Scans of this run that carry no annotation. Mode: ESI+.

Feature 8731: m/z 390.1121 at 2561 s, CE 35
pk 137.0664 29, pk 163.8273 32, pk 307.9399 86, pk 322.0145 26, pk 347.2574 54, pk 348.4050 20, pk 372.4384 42, pk 375.1373 100,
pk 376.1271 27, pk 380.7461 42

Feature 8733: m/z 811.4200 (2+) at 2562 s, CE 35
pk 679.8915 44, pk 680.6093 46, pk 722.6083 19, pk 736.3093 89, pk 737.0185 100, pk 787.8781 17, pk 788.6063 18, pk 793.2148 14,
pk 1164.5021 25, pk 1165.5386 14

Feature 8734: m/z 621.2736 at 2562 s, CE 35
pk 529.2746 3, pk 533.3314 5, pk 561.2642 100, pk 562.3177 17, pk 589.2281 11, pk 593.3456 29, pk 594.4116 6

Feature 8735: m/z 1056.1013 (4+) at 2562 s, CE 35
pk 836.8116 28, pk 905.6605 16, pk 918.6958 42, pk 919.5780 15, pk 948.7882 20, pk 989.6077 22, pk 1193.4656 38, pk 1239.0613 28,
pk 1272.1003 100, pk 1350.1893 53

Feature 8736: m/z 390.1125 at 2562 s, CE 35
pk 298.2541 22, pk 308.0842 100, pk 333.7622 21, pk 347.2013 23, pk 348.1739 45, pk 371.3160 57, pk 372.3016 68, pk 374.2498 26,
pk 375.1698 61, pk 380.8753 28

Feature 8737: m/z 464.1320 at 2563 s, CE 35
pk 193.0389 33, pk 194.1744 26, pk 195.2338 72, pk 209.0081 100, pk 324.0748 98, pk 371.2514 23, pk 443.4553 34, pk 445.4107 49,
pk 446.2988 27, pk 454.7567 27

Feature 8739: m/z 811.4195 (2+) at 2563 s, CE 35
pk 666.6283 8, pk 680.0762 52, pk 681.1263 9, pk 722.6396 15, pk 736.6030 100, pk 737.5286 20, pk 788.0781 20, pk 793.3465 9,
pk 1065.5446 8, pk 1164.5859 19

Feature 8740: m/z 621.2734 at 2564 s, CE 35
pk 487.2295 2, pk 529.1934 2, pk 533.2361 4, pk 561.2680 100, pk 562.2505 20, pk 589.2458 9, pk 590.1893 2, pk 593.3137 27,
pk 594.4201 6

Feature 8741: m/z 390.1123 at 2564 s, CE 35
pk 137.1003 36, pk 164.1657 33, pk 165.0671 26, pk 283.2441 17, pk 308.1285 100, pk 343.3800 15, pk 347.3326 24, pk 371.6669 56,
pk 375.3061 70, pk 376.2488 29

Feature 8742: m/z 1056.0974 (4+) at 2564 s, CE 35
pk 409.2683 36, pk 829.7832 26, pk 918.9838 65, pk 1004.8286 31, pk 1169.9093 22, pk 1193.8572 69, pk 1228.6377 32, pk 1238.9503 24,
pk 1272.2603 100, pk 1471.1011 22

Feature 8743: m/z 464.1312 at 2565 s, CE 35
pk 192.8661 20, pk 193.9427 17, pk 195.1053 92, pk 209.1136 100, pk 211.1410 24, pk 420.0977 18, pk 427.8845 31, pk 445.2814 50,
pk 446.3528 53, pk 454.7813 35

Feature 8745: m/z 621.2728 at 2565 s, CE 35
pk 529.2322 3, pk 533.2574 5, pk 561.3049 100, pk 562.2932 19, pk 589.3130 10, pk 590.3444 2, pk 593.2618 28, pk 594.3018 7

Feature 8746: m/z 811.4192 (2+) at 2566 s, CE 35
pk 666.1724 13, pk 680.0895 51, pk 681.0546 7, pk 722.6905 14, pk 736.6110 100, pk 737.4887 20, pk 788.1551 20, pk 793.6348 11,
pk 1164.5596 17, pk 1165.5016 9

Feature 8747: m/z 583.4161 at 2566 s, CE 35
pk 221.0873 11, pk 275.2380 3, pk 377.2963 4, pk 385.3610 6, pk 399.4075 5, pk 425.3848 10, pk 438.3361 3, pk 477.3458 4,
pk 491.3376 100, pk 565.3635 11

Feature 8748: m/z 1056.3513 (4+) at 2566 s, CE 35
pk 409.1180 40, pk 854.9285 20, pk 919.1605 28, pk 1191.0623 21, pk 1193.4460 25, pk 1194.1239 19, pk 1214.8340 24, pk 1272.2594 100,
pk 1344.2606 41, pk 1423.7628 23

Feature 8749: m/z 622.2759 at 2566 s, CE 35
pk 529.1882 2, pk 533.3279 6, pk 534.4348 3, pk 561.3138 100, pk 562.2746 58, pk 563.3049 5, pk 589.2956 11, pk 590.2834 6,
pk 593.2962 28, pk 594.3143 16

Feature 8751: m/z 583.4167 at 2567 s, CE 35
pk 203.1880 3, pk 221.2380 11, pk 364.2216 4, pk 377.3001 4, pk 385.3651 4, pk 399.3291 5, pk 425.3882 10, pk 477.3038 3,
pk 491.3693 100, pk 565.3339 12

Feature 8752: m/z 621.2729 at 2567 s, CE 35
pk 533.2755 4, pk 561.2939 100, pk 562.2901 20, pk 589.2654 11, pk 593.3157 25, pk 594.2914 6

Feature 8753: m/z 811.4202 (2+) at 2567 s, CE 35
pk 666.5869 9, pk 680.1215 46, pk 680.9880 9, pk 722.6402 12, pk 736.6015 100, pk 737.4838 11, pk 787.8095 8, pk 788.6128 15,
pk 1164.5747 15, pk 1165.5563 9

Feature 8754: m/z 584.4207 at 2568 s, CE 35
pk 209.1806 4, pk 221.0495 16, pk 377.2172 6, pk 399.3278 7, pk 425.3462 10, pk 477.3627 6, pk 491.3232 100, pk 492.4179 31,
pk 565.4209 19, pk 566.4637 8

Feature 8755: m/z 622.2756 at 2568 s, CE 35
pk 529.2550 2, pk 533.2331 4, pk 534.3150 2, pk 561.2564 100, pk 562.2647 49, pk 563.2581 4, pk 589.2811 10, pk 590.2477 4,
pk 593.2858 27, pk 594.2842 15

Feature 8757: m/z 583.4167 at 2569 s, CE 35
pk 209.2276 3, pk 221.1432 13, pk 364.2922 4, pk 377.2751 3, pk 385.3848 4, pk 399.3730 6, pk 425.3972 11, pk 477.3182 4,
pk 491.4164 100, pk 565.4244 10

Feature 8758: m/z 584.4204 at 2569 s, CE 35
pk 209.1512 4, pk 377.3276 8, pk 385.1807 6, pk 399.3059 5, pk 425.2661 13, pk 477.4338 6, pk 491.3259 100, pk 492.3480 44,
pk 565.4130 21, pk 566.3862 9

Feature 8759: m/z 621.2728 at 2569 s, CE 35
pk 529.2569 2, pk 533.2983 5, pk 561.2833 100, pk 562.2639 20, pk 589.2803 10, pk 590.2639 2, pk 593.2641 30, pk 594.3201 6

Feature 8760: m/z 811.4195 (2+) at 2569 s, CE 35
pk 666.1062 11, pk 679.8206 24, pk 680.6003 34, pk 722.6503 12, pk 736.6539 100, pk 737.5220 15, pk 788.1474 16, pk 793.5483 7,
pk 1164.5393 15, pk 1165.5188 9

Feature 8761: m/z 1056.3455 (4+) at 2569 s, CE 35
pk 508.4575 37, pk 918.5481 69, pk 939.6738 40, pk 1014.0586 39, pk 1086.4469 49, pk 1193.3522 98, pk 1194.3992 76, pk 1271.6653 76,
pk 1272.5120 100, pk 1859.0618 37

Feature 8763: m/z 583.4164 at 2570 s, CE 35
pk 207.1892 3, pk 209.1056 3, pk 221.1384 13, pk 377.3289 4, pk 385.2691 4, pk 399.3808 4, pk 425.3621 10, pk 477.3560 5,
pk 491.3423 100, pk 565.3566 9

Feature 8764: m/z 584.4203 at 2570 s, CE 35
pk 209.2056 6, pk 221.2036 16, pk 377.3440 6, pk 385.2789 7, pk 425.3574 10, pk 477.3981 6, pk 491.3119 100, pk 492.4066 48,
pk 565.4400 21, pk 566.5005 9

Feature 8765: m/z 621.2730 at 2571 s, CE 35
pk 529.1727 2, pk 533.3754 4, pk 561.3138 100, pk 562.3602 17, pk 589.2300 10, pk 593.3404 27, pk 594.3384 4

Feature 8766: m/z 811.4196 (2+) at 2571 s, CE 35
pk 666.0507 13, pk 679.8542 28, pk 680.5583 28, pk 723.0683 10, pk 736.5949 100, pk 737.4972 19, pk 788.1026 19, pk 793.2941 10,
pk 1164.5483 15, pk 1165.5653 9

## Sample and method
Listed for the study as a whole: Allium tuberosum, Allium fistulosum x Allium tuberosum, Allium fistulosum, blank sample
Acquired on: LTQ-FT (Thermo Fisher Scientific)
Sample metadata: tissue: leaf; organism: Allium tuberosum; cultivar: Kinumidori
Project: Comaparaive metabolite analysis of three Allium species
